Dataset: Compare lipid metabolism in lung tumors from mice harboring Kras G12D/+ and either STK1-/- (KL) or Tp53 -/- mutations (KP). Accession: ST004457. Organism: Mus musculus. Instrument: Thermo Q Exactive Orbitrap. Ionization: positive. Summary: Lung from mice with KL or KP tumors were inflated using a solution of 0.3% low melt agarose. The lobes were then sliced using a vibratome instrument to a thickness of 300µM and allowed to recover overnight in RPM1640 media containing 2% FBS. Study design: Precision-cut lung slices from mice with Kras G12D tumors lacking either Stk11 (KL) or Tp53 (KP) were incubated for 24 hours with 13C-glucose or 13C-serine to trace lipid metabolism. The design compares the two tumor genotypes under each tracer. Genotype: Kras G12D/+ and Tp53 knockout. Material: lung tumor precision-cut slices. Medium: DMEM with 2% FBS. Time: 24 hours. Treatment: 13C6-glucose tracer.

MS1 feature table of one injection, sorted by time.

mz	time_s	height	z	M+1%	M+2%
1265.846	722	2.0e6	1	74	-
1777.036	722	1.7e6	1	101	65
974.750	722	1.7e6	-	-	-
1508.063	722	1.5e6	1	88	52
1532.065	722	1.2e6	1	70	-
1291.861	722	1.1e6	-	-	-
1498.134	722	1.0e6	-	-	-
868.642	722	9.2e5	-	-	-
859.653	722	7.4e6	-	-	-
900.802	722	3.7e6	-	-	-
719.605	722	3.5e6	1	44	-
899.780	722	3.0e6	-	-	-
1553.122	722	2.9e6	-	-	-
920.770	722	2.4e6	1	70	-
950.797	722	1.4e6	-	-	-
971.789	722	1.3e6	1	58	-
1555.134	722	1.2e6	-	-	-
846.754	722	1.2e6	-	-	-
906.791	723	4.2e6	1	66	22
889.021	723	2.9e6	1	57	-
1194.818	723	1.6e6	1	78	-
1525.173	723	1.3e6	-	-	-
738.541	723	1.2e6	-	-	-
1432.112	723	1.1e6	1	68	98
1631.980	723	1.1e6	-	-	-
705.526	723	1.1e6	-	-	-
837.547	723	9.9e5	1	75	-
994.786	723	9.3e5	-	-	-
858.601	723	7.1e6	1	45	24
874.767	723	7.1e6	1	38	13
838.613	723	4.8e6	1	60	31
923.780	723	3.1e6	1	56	-
632.510	723	3.0e6	1	34	-
657.235	723	2.3e6	-	-	-
780.589	723	2.2e6	1	45	-
902.029	723	1.3e6	2	150	-
818.604	723	1.3e6	1	69	-
635.519	723	1.3e6	-	-	-
805.578	723	1.1e6	-	-	-
951.821	723	9.9e5	-	-	-
883.796	723	8.3e5	-	-	-
1507.178	723	8.0e5	-	-	-
974.797	723	7.9e5	-	-	-
522.597	724	3.0e6	-	-	-
1578.165	724	1.8e6	-	-	-
1506.122	724	1.5e6	-	-	-
928.833	724	9.7e5	-	-	-
1292.865	724	8.3e5	-	-	-
820.584	724	8.7e6	1	47	10
794.618	724	2.7e6	-	-	-
823.594	724	2.2e6	1	44	-
801.642	724	2.1e6	-	-	-
1574.143	724	1.8e6	1	100	-
792.611	724	1.7e6	-	-	-
728.605	724	1.1e6	-	-	-
1532.104	724	1.1e6	-	-	-
1484.145	724	1.1e6	-	-	-
1450.122	725	7.1e6	1	84	-
1492.132	725	5.0e6	-	-	-
797.628	725	3.8e6	1	66	82
796.624	725	3.3e6	-	-	-
1476.098	725	2.5e6	1	93	59
793.614	725	2.5e6	-	-	-
1533.199	725	2.1e6	1	92	61
1531.192	725	1.8e6	-	-	-
1408.074	725	1.5e6	1	109	62
777.600	725	9.7e5	-	-	-
1465.171	725	4.4e6	1	84	46
1458.157	725	1.5e6	-	-	-
1335.851	725	1.3e6	1	84	-
676.528	726	2.4e6	1	69	-
1530.184	726	1.1e6	-	-	-
1504.251	727	1.9e6	1	94	79
1457.154	727	1.8e6	-	-	-
778.537	727	1.5e6	-	-	-
1509.268	727	1.2e6	1	88	-
1491.119	728	2.6e6	-	-	-
610.184	728	2.4e6	1	35	-
1513.178	728	1.7e6	1	116	79
1532.144	728	1.4e6	-	-	-
1503.247	729	2.5e6	-	-	-
1507.155	729	2.3e6	1	76	-
1514.096	729	2.2e6	1	73	-
1496.048	729	1.5e6	1	119	-
607.508	729	1.0e6	-	-	-
796.584	729	8.1e6	1	50	23
799.595	729	5.2e6	1	48	-
770.510	729	1.4e6	-	-	-
1512.279	729	9.2e5	-	-	-
692.522	730	5.8e6	1	51	-
695.532	730	3.1e6	-	-	-
1509.157	730	2.9e6	1	90	62
1467.119	730	2.1e6	-	-	-
1438.117	730	1.5e6	1	101	-
788.557	730	1.3e6	-	-	-
1429.093	730	1.1e6	-	-	-
807.637	730	9.3e5	-	-	-
704.559	730	8.4e6	1	46	-
1472.050	730	5.9e6	1	96	-
754.538	730	4.1e6	1	43	-
796.603	730	3.3e6	1	42	-
1518.200	730	1.0e6	-	-	-
767.680	731	5.3e6	1	17	-
1490.092	731	3.5e6	1	77	-
816.620	731	2.2e6	-	-	-
1516.107	731	1.4e6	-	-	-
1526.146	732	7.0e6	1	98	-
730.539	732	2.4e6	1	51	-
1434.090	732	2.1e6	1	129	55
832.585	732	9.2e5	-	-	-
816.590	732	8.3e6	1	74	-
583.508	732	3.7e6	1	41	-
1512.211	732	1.9e6	-	-	-
1550.146	732	9.2e5	1	151	-
1492.106	733	3.6e6	1	79	-
746.509	733	3.1e6	1	48	-
1437.101	733	2.2e6	-	-	-
1498.064	733	1.9e6	1	118	-
1467.098	733	1.7e6	-	-	-
747.575	733	1.1e6	-	-	-
1522.242	733	1.1e6	-	-	-
722.511	733	8.6e5	-	-	-
825.755	733	7.9e5	-	-	-
706.575	733	8.2e6	1	44	14
1424.049	733	4.8e6	1	89	51
1536.173	733	2.3e6	1	74	-
1517.224	733	1.5e6	-	-	-
1560.175	733	9.8e5	-	-	-
1451.063	734	4.7e6	-	-	-
1508.106	734	3.0e6	1	92	-
1513.211	734	1.9e6	1	106	79
705.590	734	1.1e6	-	-	-
709.584	734	9.6e5	-	-	-
717.527	734	9.4e5	-	-	-
559.507	734	9.1e5	-	-	-
1464.116	734	4.2e6	-	-	-
669.334	734	1.8e6	-	-	-
1509.196	735	4.9e6	1	72	54
1534.210	735	4.6e6	1	106	96
553.568	735	4.5e6	1	33	-
571.579	735	3.1e6	1	51	-
1427.064	735	1.8e6	-	-	-
1561.181	735	8.4e5	1	153	-
789.681	735	2.4e6	-	-	-
1519.228	735	1.9e6	-	-	-
783.662	735	1.8e6	1	74	-
822.600	735	1.6e6	-	-	-
791.688	735	1.3e6	-	-	-
1418.057	735	1.1e6	-	-	-
1552.168	736	3.7e6	1	125	-
1534.119	736	2.1e6	1	98	-
564.535	736	1.2e6	-	-	-
1543.146	736	1.0e6	-	-	-
1533.199	736	4.7e6	-	-	-
1442.058	736	2.7e6	1	74	88
1578.187	736	2.4e6	1	98	-
1465.121	736	2.4e6	1	59	-
1452.067	736	2.4e6	1	89	-
785.668	736	2.2e6	1	65	105
1500.079	736	1.7e6	1	66	-
1455.109	736	1.4e6	-	-	-
1428.072	736	1.2e6	1	95	-
1448.088	736	1.1e6	-	-	-
1481.126	737	4.9e6	1	87	41
577.519	737	2.7e6	-	-	-
779.569	737	2.0e6	-	-	-
586.527	737	1.3e6	-	-	-
820.636	737	9.5e5	-	-	-
1510.121	737	6.6e6	1	95	65
785.577	737	5.6e6	-	-	-
1478.116	737	4.2e6	1	130	72
731.581	737	2.5e6	-	-	-
580.529	737	1.1e6	-	-	-
1570.178	738	4.7e6	-	-	-
1476.076	738	3.2e6	1	64	-
705.553	738	2.5e6	1	32	64
781.655	738	2.5e6	1	42	-
1468.075	738	2.4e6	1	67	58
546.525	738	1.5e6	-	-	-
900.783	738	8.4e5	-	-	-
1537.137	738	2.4e6	-	-	-
1515.143	738	2.2e6	-	-	-
773.528	738	8.7e5	-	-	-
609.523	738	7.9e5	-	-	-
1554.183	739	5.3e6	1	117	72
688.527	739	3.0e6	1	40	-
821.638	739	1.5e6	-	-	-
521.456	739	8.5e5	-	-	-
730.576	739	3.7e6	-	-	-
824.752	739	2.4e6	1	46	-
995.789	739	1.9e6	-	-	-
578.523	739	1.6e6	-	-	-
788.677	739	1.5e6	-	-	-
836.544	739	1.2e6	-	-	-
1502.091	739	8.7e5	-	-	-
802.613	739	8.7e5	-	-	-
785.589	740	1.8e6	-	-	-
698.595	740	1.2e6	-	-	-
709.548	740	8.6e5	-	-	-
1594.179	740	6.3e6	1	95	-
1568.164	740	2.9e6	1	71	-
857.586	740	1.5e6	-	-	-
1540.152	740	1.4e6	-	-	-
997.796	740	1.3e6	1	66	-
844.606	740	1.1e6	-	-	-
1511.173	740	1.0e6	1	81	-
1632.214	740	9.5e5	-	-	-
1564.154	740	8.4e5	-	-	-
732.590	741	5.4e6	1	44	-
900.802	741	5.2e6	1	60	-
1605.205	741	2.4e6	1	61	63
994.786	741	2.1e6	-	-	-
1536.135	741	1.9e6	-	-	-
1628.209	741	1.7e6	1	121	56
974.799	741	1.4e6	-	-	-
1516.147	741	1.3e6	-	-	-
840.575	741	1.0e6	-	-	-
551.504	741	8.5e5	-	-	-
1565.210	741	8.4e5	-	-	-
1668.195	741	2.5e6	1	92	58
744.603	741	2.3e6	-	-	-
697.592	741	2.1e6	-	-	-
804.592	741	2.1e6	1	58	-
1581.202	741	2.1e6	1	94	74
1552.126	741	1.6e6	1	118	-
1587.155	741	1.4e6	-	-	-
802.627	741	1.3e6	-	-	-
1560.136	741	1.2e6	1	136	-
849.650	741	1.1e6	-	-	-
882.792	741	1.1e6	1	71	-
822.746	741	1.1e6	-	-	-
1507.139	741	1.1e6	-	-	-
859.592	741	8.2e5	-	-	-
755.569	742	6.8e6	1	40	18
1549.188	742	5.5e6	1	94	-
798.600	742	3.7e6	-	-	-
856.582	742	2.6e6	-	-	-
717.628	742	2.4e6	-	-	-
1552.203	742	2.3e6	1	56	-
814.535	742	2.3e6	-	-	-
801.611	742	2.0e6	-	-	-
798.574	742	1.8e6	-	-	-
1584.215	742	1.7e6	1	73	-
1520.101	742	1.3e6	1	67	-
690.543	742	1.1e6	-	-	-
765.673	742	1.0e6	-	-	-
1516.075	742	8.6e5	1	133	-
745.621	743	8.0e6	1	43	-
1626.147	743	1.8e6	1	127	-
907.794	743	1.7e6	-	-	-
1538.142	743	1.6e6	1	97	-
806.604	743	1.3e6	-	-	-
1544.105	743	1.2e6	-	-	-
630.509	743	1.2e6	-	-	-
633.519	743	1.2e6	-	-	-
1526.116	743	1.0e6	1	92	-
1542.089	743	8.7e5	-	-	-
862.786	743	8.5e5	-	-	-
1571.181	743	5.3e6	-	-	-
800.559	743	1.9e6	-	-	-
1584.100	743	1.4e6	1	141	88
534.524	743	1.0e6	-	-	-
951.820	743	8.9e5	-	-	-
552.535	743	8.7e5	-	-	-
1546.177	744	5.2e6	1	128	-
1644.195	744	4.9e6	1	111	74
1545.166	744	3.1e6	-	-	-
651.534	744	1.9e6	1	58	-
1530.136	744	1.4e6	-	-	-
762.543	744	5.3e6	1	54	-
1602.147	744	4.6e6	1	108	70
1553.168	744	1.6e6	-	-	-
821.638	744	1.5e6	-	-	-
1532.143	744	1.3e6	-	-	-
1628.154	744	1.2e6	1	100	-
824.647	745	3.0e6	1	83	67
805.664	745	2.3e6	1	33	-
827.657	745	2.1e6	1	56	58
791.539	745	1.2e6	-	-	-
1610.238	745	9.5e5	-	-	-
780.591	745	4.6e6	1	55	-
832.583	745	3.7e6	1	78	-
860.616	745	3.4e6	-	-	-
823.645	745	2.7e6	-	-	-
1560.097	745	2.5e6	1	89	61
1479.156	745	2.0e6	-	-	-
1494.087	745	1.8e6	1	78	-
801.650	746	5.4e6	1	66	77
800.647	746	4.9e6	-	-	-
722.585	746	4.3e6	-	-	-
822.642	746	3.0e6	-	-	-
1311.851	746	1.9e6	-	-	-
777.583	746	1.1e6	-	-	-
1502.114	746	1.0e6	1	87	-
627.518	746	9.5e5	-	-	-
826.776	746	9.5e5	-	-	-
1552.164	746	2.2e6	-	-	-
776.580	746	9.9e5	-	-	-
1611.243	746	8.0e5	-	-	-
1536.098	747	6.8e6	1	102	58
799.644	747	5.2e6	-	-	-
627.534	747	4.6e6	1	51	16
1533.155	747	4.1e6	1	46	-
773.614	747	2.9e6	1	71	-
1452.137	747	2.2e6	-	-	-
861.620	747	2.1e6	-	-	-
1606.223	747	1.4e6	-	-	-
1536.185	747	1.4e6	1	122	-
1609.228	747	1.0e6	-	-	-
1488.173	747	9.8e5	1	94	-
889.641	747	8.9e5	-	-	-
1492.072	747	8.0e5	1	110	-
1486.120	747	8.3e6	1	86	46
798.640	747	5.2e6	-	-	-
724.593	747	4.8e6	1	65	-
790.536	747	2.8e6	-	-	-
1444.112	747	8.1e5	-	-	-
726.600	748	8.6e6	1	46	-
1489.101	748	1.3e6	-	-	-
1541.208	748	9.3e5	-	-	-
1491.108	748	9.1e5	-	-	-
903.037	748	8.9e5	-	-	-
1512.097	748	6.0e6	1	95	53
1462.121	748	4.0e6	1	97	-
1530.142	748	3.0e6	1	149	-
756.591	748	2.3e6	1	63	-
1513.201	748	1.2e6	1	88	-
603.535	749	3.6e6	1	44	-
1337.867	749	3.0e6	1	95	-
1453.141	749	1.9e6	1	82	-
1446.181	749	1.1e6	1	91	-
818.569	749	1.0e6	-	-	-
1444.073	749	8.1e5	-	-	-
1510.194	749	5.3e6	1	61	47
715.547	749	1.0e6	-	-	-
822.625	749	8.5e5	-	-	-
730.566	749	8.5e5	-	-	-
582.509	750	3.8e6	1	42	-
1478.154	750	2.5e6	-	-	-
731.691	750	1.8e6	-	-	-
886.632	750	1.6e6	1	64	-
512.197	750	1.2e6	-	-	-
749.570	750	3.4e6	1	39	-
550.482	750	1.8e6	1	35	-
739.653	750	1.3e6	-	-	-
785.614	750	1.1e6	-	-	-
782.606	751	3.7e6	1	54	-
734.638	751	3.2e6	-	-	-
547.472	751	2.7e6	1	56	-
585.519	751	2.6e6	1	51	-
714.544	751	1.9e6	-	-	-
771.636	751	1.9e6	1	70	-
743.667	751	1.4e6	1	56	-
731.568	751	9.8e5	-	-	-
538.539	751	8.8e5	-	-	-
740.558	751	5.1e6	-	-	-
1497.197	751	1.2e6	1	104	-
1566.227	751	1.1e6	1	81	-
756.552	751	1.1e6	-	-	-
1440.169	752	8.4e6	1	74	36
829.678	752	5.8e6	1	51	-
735.641	752	3.3e6	1	69	-
678.544	752	3.0e6	-	-	-
729.621	752	2.7e6	-	-	-
1554.190	752	1.8e6	1	94	-
1455.152	752	1.8e6	1	70	70
747.681	752	1.1e6	-	-	-
1495.183	752	1.1e6	-	-	-
797.579	752	5.4e6	1	42	24
732.631	752	5.0e6	-	-	-
733.635	752	3.8e6	-	-	-
731.628	752	3.5e6	-	-	-
656.525	752	2.1e6	1	57	-
1480.163	752	2.0e6	1	115	-
659.535	752	1.8e6	-	-	-
741.661	752	1.3e6	-	-	-
858.598	752	1.1e6	-	-	-
818.589	752	1.1e6	-	-	-
1533.198	753	4.3e6	1	67	52
791.563	753	4.0e6	-	-	-
730.624	753	3.5e6	-	-	-
728.618	753	3.1e6	-	-	-
1557.203	753	2.8e6	-	-	-
825.773	753	2.5e6	-	-	-
778.575	753	2.3e6	-	-	-
764.560	753	2.2e6	-	-	-
741.561	753	2.0e6	-	-	-
1513.141	753	1.9e6	-	-	-
727.614	753	1.8e6	-	-	-
745.672	753	1.5e6	-	-	-
1561.211	753	1.2e6	-	-	-
1458.166	753	8.8e5	-	-	-
1489.140	754	3.1e6	-	-	-
537.535	754	2.7e6	-	-	-
765.680	754	2.0e6	-	-	-
737.646	754	1.9e6	1	38	-
1483.176	754	1.5e6	-	-	-
679.547	754	1.4e6	-	-	-
843.639	754	8.3e5	-	-	-
730.541	754	2.5e6	-	-	-
